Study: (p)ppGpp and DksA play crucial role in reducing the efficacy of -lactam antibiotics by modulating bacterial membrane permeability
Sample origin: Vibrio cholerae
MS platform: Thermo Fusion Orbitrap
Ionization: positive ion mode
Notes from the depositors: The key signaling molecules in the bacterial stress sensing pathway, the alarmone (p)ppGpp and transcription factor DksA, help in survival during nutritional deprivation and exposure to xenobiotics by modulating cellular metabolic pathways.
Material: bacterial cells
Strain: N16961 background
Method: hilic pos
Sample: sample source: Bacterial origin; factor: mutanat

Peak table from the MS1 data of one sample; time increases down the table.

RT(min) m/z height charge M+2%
7.50 616.978 1.6e5 - -
7.50 546.956 1.5e5 - -
7.50 739.983 1.4e5 - -
7.50 636.946 1.3e5 - -
7.50 698.981 1.3e5 2 -
7.50 718.949 1.2e5 - -
7.50 751.964 1.1e5 - -
7.50 858.994 1.1e5 - -
7.50 628.959 1.1e5 - -
7.50 780.984 1.1e5 - -
7.50 576.479 8.6e4 - -
7.50 669.960 7.9e4 - -
7.50 821.986 7.9e4 - -
7.50 792.964 7.5e4 - -
7.53 284.972 2.4e6 1 6
7.53 202.969 7.9e5 1 8
7.53 250.949 5.5e5 - -
7.53 308.934 3.2e5 - -
7.53 242.962 3.0e5 - -
7.53 398.924 2.7e5 - -
7.53 390.937 2.1e5 - -
7.53 554.943 1.9e5 - -
7.53 472.940 1.5e5 - -
7.53 270.957 1.4e5 - -
7.53 120.966 1.4e5 - -
7.53 376.942 1.3e5 - -
7.53 300.946 8.4e4 - -
7.56 72.081 3.3e5 - -
7.56 234.918 2.5e5 - -
7.56 316.921 1.9e5 - -
7.56 274.910 1.5e5 - -
7.56 168.946 1.4e5 - -
7.56 210.957 1.1e5 - -
7.56 266.923 9.6e4 - -
7.56 318.900 7.6e4 - -
7.59 144.928 4.2e5 - -
7.59 250.892 1.0e5 - -
7.76 393.286 1.2e5 - -
7.82 174.160 1.2e5 - -
7.88 160.901 1.1e5 - -
8.03 89.107 2.1e5 - -
8.53 147.113 1.7e5 1 -
8.62 175.119 6.4e5 1 1
8.62 130.098 2.3e5 1 -
8.62 127.098 9.2e4 1 8
8.97 121.086 7.9e4 - -
9.51 188.176 1.8e5 - -
9.56 155.974 3.0e5 1 -
9.56 197.001 2.4e5 - -
9.56 584.933 1.4e5 1 13
9.56 603.928 1.0e5 1 15
9.56 626.944 8.6e4 1 16
10.78 173.985 8.6e4 1 -
11.69 121.086 8.3e4 - -
14.65 140.002 7.8e4 - -
16.72 419.316 1.1e5 1 -
18.05 139.112 7.7e4 - -
18.19 462.147 1.1e6 - -
18.19 445.120 9.5e4 - -
18.25 464.143 2.4e5 - -
18.28 463.146 3.5e5 - -
19.56 276.196 7.8e4 1 -
19.59 556.442 9.2e4 1 -
19.59 658.510 8.1e4 1 -
19.62 482.405 1.5e5 1 -
19.62 526.431 1.4e5 1 -
19.62 570.458 1.3e5 1 -
19.62 438.379 1.2e5 1 -
19.62 614.484 1.1e5 1 8
19.62 512.416 9.0e4 1 -
19.62 496.421 7.7e4 1 -
19.62 468.390 7.6e4 1 -
19.65 279.159 2.9e5 1 -
19.65 149.023 1.0e5 1 -
19.65 317.115 8.2e4 1 -
19.67 297.058 3.0e5 1 19
19.67 116.053 9.8e4 - -
19.70 371.316 1.3e5 1 -
19.70 391.284 1.3e5 1 -
19.85 344.266 8.6e4 - -
19.88 174.160 5.6e5 - -
19.94 680.480 2.1e5 1 11
19.94 663.454 9.1e4 1 12
19.97 532.440 2.7e5 1 6
19.97 553.369 1.5e5 1 10
20.09 176.875 1.1e5 - -
20.30 242.284 1.2e6 1 2
22.75 473.265 8.4e4 1 -
22.93 473.265 2.1e5 - -
22.93 453.168 9.9e4 1 -
22.93 415.212 9.0e4 - -
